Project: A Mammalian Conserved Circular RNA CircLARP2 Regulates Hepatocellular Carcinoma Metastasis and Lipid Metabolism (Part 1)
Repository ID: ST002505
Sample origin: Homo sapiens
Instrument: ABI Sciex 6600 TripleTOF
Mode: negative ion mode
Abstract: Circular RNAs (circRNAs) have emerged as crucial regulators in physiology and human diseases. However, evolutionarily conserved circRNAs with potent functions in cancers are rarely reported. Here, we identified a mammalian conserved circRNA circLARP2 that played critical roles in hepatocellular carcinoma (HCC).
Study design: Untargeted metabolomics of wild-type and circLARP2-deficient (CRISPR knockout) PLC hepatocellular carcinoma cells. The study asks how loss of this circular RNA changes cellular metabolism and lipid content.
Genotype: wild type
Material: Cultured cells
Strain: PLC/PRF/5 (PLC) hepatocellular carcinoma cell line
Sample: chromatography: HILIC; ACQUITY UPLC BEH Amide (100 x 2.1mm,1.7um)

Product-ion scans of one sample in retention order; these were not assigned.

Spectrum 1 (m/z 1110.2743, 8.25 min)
[1110.280, 1.000]
[1012.310, 0.834]
[927.188, 0.592]
[744.137, 0.383]
[829.217, 0.381]
[829.250, 0.381]
[280.034, 0.306]
[646.153, 0.229]
[726.151, 0.229]
[744.122, 0.229]
[909.178, 0.229]
[909.191, 0.229]
[194.938, 0.153]
[646.181, 0.153]
[726.106, 0.153]
[744.171, 0.153]
[1013.262, 0.153]
[1013.316, 0.153]
[280.053, 0.076]
[378.023, 0.076]
[561.064, 0.076]
[628.160, 0.076]

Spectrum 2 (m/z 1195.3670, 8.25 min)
[1195.373, 1.000]
[1012.283, 0.751]
[994.293, 0.226]
[829.213, 0.111]
[829.262, 0.111]
[1013.302, 0.074]
[1177.316, 0.074]
[194.950, 0.037]
[280.015, 0.037]
[280.036, 0.037]
[646.163, 0.037]
[744.137, 0.037]
[811.221, 0.037]
[1012.104, 0.037]
[1012.359, 0.037]
[1110.229, 0.037]

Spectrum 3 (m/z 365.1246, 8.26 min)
[78.960, 1.000]
[96.974, 0.500]
[59.014, 0.250]
[85.033, 0.250]
[140.019, 0.250]

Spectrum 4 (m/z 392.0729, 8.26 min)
[96.966, 1.000]
[78.955, 0.333]
[168.039, 0.333]
[228.028, 0.333]

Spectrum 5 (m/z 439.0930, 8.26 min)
[59.015, 1.000]
[199.112, 1.000]
[421.964, 1.000]

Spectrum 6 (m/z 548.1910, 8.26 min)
[122.985, 1.000]
[280.029, 0.288]
[78.958, 0.192]
[96.970, 0.192]
[168.037, 0.192]
[202.947, 0.192]
[306.042, 0.096]
[445.054, 0.096]
[530.121, 0.096]

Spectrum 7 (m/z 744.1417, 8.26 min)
[194.950, 1.000]
[280.036, 0.490]
[176.933, 0.315]
[96.971, 0.132]
[377.996, 0.106]
[646.146, 0.106]
[78.963, 0.079]
[176.957, 0.053]
[281.039, 0.053]
[744.149, 0.053]
[122.984, 0.026]
[168.043, 0.026]
[359.986, 0.026]
[561.065, 0.026]
[562.007, 0.026]
[622.009, 0.026]
[646.200, 0.026]

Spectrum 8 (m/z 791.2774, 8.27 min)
[628.150, 1.000]
[242.079, 0.965]
[194.950, 0.921]
[168.043, 0.640]
[306.049, 0.488]
[280.029, 0.391]
[176.937, 0.293]
[425.070, 0.293]
[445.093, 0.293]
[96.967, 0.195]
[548.189, 0.195]
[731.250, 0.195]
[122.979, 0.098]
[202.947, 0.098]
[243.075, 0.098]
[262.012, 0.098]
[377.996, 0.098]
[386.009, 0.098]
[424.957, 0.098]
[425.131, 0.098]
[445.116, 0.098]
[489.112, 0.098]

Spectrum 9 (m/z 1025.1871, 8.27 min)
[927.201, 1.000]
[744.134, 0.346]
[829.222, 0.297]
[194.944, 0.237]
[842.082, 0.237]
[842.106, 0.237]
[168.035, 0.178]
[242.077, 0.178]
[378.007, 0.178]
[726.129, 0.178]
[744.103, 0.178]
[928.203, 0.178]
[1025.182, 0.178]
[306.046, 0.119]
[659.057, 0.119]
[927.146, 0.117]
[168.043, 0.059]
[242.084, 0.059]
[306.076, 0.059]
[445.084, 0.059]
[475.984, 0.059]
[561.061, 0.059]

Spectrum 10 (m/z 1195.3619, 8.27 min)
[1195.374, 1.000]
[1012.283, 0.415]
[994.245, 0.171]
[994.298, 0.171]
[829.242, 0.128]
[628.150, 0.085]
[194.938, 0.043]
[280.029, 0.043]
[628.182, 0.043]
[811.210, 0.043]
[927.189, 0.043]
[1013.303, 0.043]
[1013.343, 0.043]
[1177.332, 0.043]

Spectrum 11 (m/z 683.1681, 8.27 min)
[202.953, 1.000]
[467.081, 1.000]
[554.133, 1.000]
[282.036, 0.500]
[338.051, 0.500]
[401.126, 0.500]
[401.987, 0.500]
[402.980, 0.500]
[433.097, 0.500]
[554.097, 0.500]
[605.309, 0.500]
[665.146, 0.500]

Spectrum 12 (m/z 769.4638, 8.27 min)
[725.421, 1.000]
[725.451, 0.535]
[726.439, 0.215]
[221.059, 0.107]
[402.980, 0.107]
[403.990, 0.107]
[577.191, 0.107]
[587.006, 0.107]
[683.143, 0.107]
[725.379, 0.107]

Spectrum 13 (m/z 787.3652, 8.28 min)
[787.363, 1.000]
[725.444, 0.393]
[238.872, 0.131]
[280.032, 0.131]
[769.432, 0.131]
[769.471, 0.131]
[770.372, 0.131]

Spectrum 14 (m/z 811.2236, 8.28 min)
[628.161, 1.000]
[445.096, 0.299]
[202.949, 0.149]
[386.015, 0.149]
[569.088, 0.149]
[787.387, 0.149]
[811.222, 0.149]
[248.005, 0.075]
[525.054, 0.075]
[628.044, 0.075]
[628.192, 0.075]
[629.154, 0.075]
[725.413, 0.075]
[769.432, 0.075]
[787.347, 0.075]

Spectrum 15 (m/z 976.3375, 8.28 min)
[976.342, 1.000]
[194.948, 0.046]
[628.139, 0.046]
[628.192, 0.046]
[861.285, 0.046]
[958.281, 0.046]
[958.307, 0.046]
[958.355, 0.046]
[176.929, 0.023]
[426.009, 0.023]
[445.069, 0.023]
[445.096, 0.023]
[611.134, 0.023]
[628.108, 0.023]
[629.165, 0.023]
[630.141, 0.023]
[787.379, 0.023]
[812.207, 0.023]
[914.321, 0.023]
[916.319, 0.023]

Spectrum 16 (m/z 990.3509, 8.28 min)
[990.363, 1.000]
[972.338, 0.057]
[976.316, 0.057]
[972.307, 0.038]
[972.364, 0.038]
[976.342, 0.038]
[987.239, 0.038]
[628.150, 0.019]
[977.326, 0.019]

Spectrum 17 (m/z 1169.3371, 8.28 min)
[1169.342, 1.000]
[990.323, 0.634]
[990.376, 0.507]
[976.312, 0.127]
[986.114, 0.127]
[990.270, 0.127]
[991.345, 0.127]
[1071.231, 0.127]
[1071.254, 0.127]
[1071.282, 0.127]

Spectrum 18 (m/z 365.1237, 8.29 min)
[78.960, 1.000]
[59.013, 0.333]
[96.961, 0.333]
[111.007, 0.333]
[112.008, 0.333]
[120.015, 0.333]
[134.025, 0.333]
[168.039, 0.333]

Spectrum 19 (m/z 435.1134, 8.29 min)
[78.958, 1.000]
[74.024, 0.500]
[96.971, 0.500]
[128.037, 0.500]
[339.124, 0.500]

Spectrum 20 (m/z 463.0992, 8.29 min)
[96.970, 1.000]
[78.958, 0.151]
[280.029, 0.056]
[145.057, 0.022]
[176.937, 0.022]
[113.034, 0.011]
[122.981, 0.011]
[153.059, 0.011]
[182.033, 0.011]
[300.073, 0.011]
[311.022, 0.011]
[342.996, 0.011]

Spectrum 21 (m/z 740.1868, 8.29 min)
[611.130, 1.000]
[96.968, 0.800]
[611.155, 0.800]
[280.041, 0.600]
[401.129, 0.600]
[435.118, 0.600]
[401.112, 0.400]
[433.080, 0.400]
[433.097, 0.400]
[467.078, 0.400]
[467.105, 0.400]
[722.144, 0.400]
[78.956, 0.200]
[128.040, 0.200]
[176.935, 0.200]
[306.083, 0.200]
[436.091, 0.200]
[593.129, 0.200]
[612.128, 0.200]
[704.133, 0.200]

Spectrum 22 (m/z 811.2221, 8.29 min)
[628.150, 1.000]
[740.172, 0.217]
[445.075, 0.130]
[611.137, 0.087]
[740.214, 0.087]
[128.035, 0.043]
[202.957, 0.043]
[262.032, 0.043]
[386.029, 0.043]
[431.079, 0.043]
[433.083, 0.043]
[435.085, 0.043]
[445.116, 0.043]
[569.064, 0.043]
[628.030, 0.043]
[628.101, 0.043]
[629.136, 0.043]
[722.147, 0.043]
[740.133, 0.043]
[741.170, 0.043]

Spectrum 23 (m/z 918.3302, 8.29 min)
[918.332, 1.000]
[341.111, 0.035]
[445.084, 0.035]
[586.220, 0.035]
[826.238, 0.035]
[826.287, 0.035]
[900.261, 0.035]
[900.299, 0.035]
[915.426, 0.035]
[443.132, 0.017]
[628.129, 0.017]
[628.157, 0.017]
[744.130, 0.017]
[900.328, 0.017]
[901.319, 0.017]
[915.392, 0.017]

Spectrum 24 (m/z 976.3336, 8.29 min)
[976.334, 1.000]
[958.342, 0.071]
[918.332, 0.053]
[628.164, 0.032]
[919.311, 0.032]
[611.137, 0.021]
[918.293, 0.021]
[919.362, 0.021]
[959.329, 0.021]
[973.254, 0.021]
[194.940, 0.011]
[427.016, 0.011]
[535.177, 0.011]
[586.203, 0.011]
[628.136, 0.011]
[811.202, 0.011]
[813.184, 0.011]
[813.220, 0.011]
[826.255, 0.011]
[861.301, 0.011]
[861.339, 0.011]
[862.308, 0.011]

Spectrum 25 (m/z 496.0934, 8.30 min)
[111.013, 1.000]
[496.094, 0.912]
[158.924, 0.615]
[282.036, 0.615]
[78.957, 0.308]
[78.965, 0.154]
[96.968, 0.154]
[128.035, 0.154]
[176.943, 0.154]
[282.050, 0.154]
[294.841, 0.154]
[380.001, 0.154]

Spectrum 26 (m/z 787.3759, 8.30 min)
[168.039, 1.000]
[242.077, 0.684]
[787.379, 0.283]
[78.958, 0.071]
[96.974, 0.071]
[122.984, 0.071]
[280.034, 0.071]
[304.046, 0.071]
[425.061, 0.071]
[608.070, 0.071]

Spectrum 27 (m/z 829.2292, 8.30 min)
[280.032, 1.000]
[646.167, 0.368]
[96.970, 0.253]
[628.139, 0.140]
[463.096, 0.111]
[78.960, 0.031]
[168.048, 0.031]
[279.169, 0.031]
[445.078, 0.031]
[202.949, 0.016]
[281.020, 0.016]
[281.039, 0.016]
[374.010, 0.016]
[647.164, 0.016]
[787.348, 0.016]
[787.363, 0.016]
[787.391, 0.016]

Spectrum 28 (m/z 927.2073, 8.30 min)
[280.036, 1.000]
[194.950, 0.450]
[829.222, 0.433]
[744.130, 0.391]
[646.164, 0.366]
[176.933, 0.312]
[378.004, 0.183]
[927.197, 0.183]
[96.970, 0.110]
[561.058, 0.110]
[628.164, 0.110]
[726.114, 0.110]
[96.978, 0.073]
[359.991, 0.073]
[360.026, 0.073]
[463.087, 0.073]
[543.079, 0.073]
[647.186, 0.073]
[745.142, 0.073]
[830.242, 0.073]
[78.952, 0.037]
[445.069, 0.037]

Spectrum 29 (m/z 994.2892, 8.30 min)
[994.285, 1.000]
[628.161, 0.488]
[811.230, 0.486]
[194.942, 0.391]
[280.032, 0.293]
[646.160, 0.195]
[811.258, 0.195]
[829.218, 0.195]
[96.968, 0.098]
[176.937, 0.098]
[194.952, 0.098]
[377.993, 0.098]
[378.015, 0.098]
[646.135, 0.098]
[646.182, 0.098]
[726.144, 0.098]
[744.137, 0.098]
[811.058, 0.098]
[811.098, 0.098]
[927.326, 0.098]
[927.569, 0.098]
[992.779, 0.098]

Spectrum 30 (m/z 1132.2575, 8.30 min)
[1132.244, 1.000]
[949.151, 0.564]
[766.134, 0.423]
[949.181, 0.423]
[748.121, 0.282]
[931.151, 0.282]
[176.924, 0.141]
[628.175, 0.141]
[646.153, 0.141]
[766.088, 0.141]
[811.214, 0.141]
[932.158, 0.141]
[994.289, 0.141]
[1034.159, 0.141]
[1034.272, 0.141]
[1072.317, 0.141]
[1114.198, 0.141]
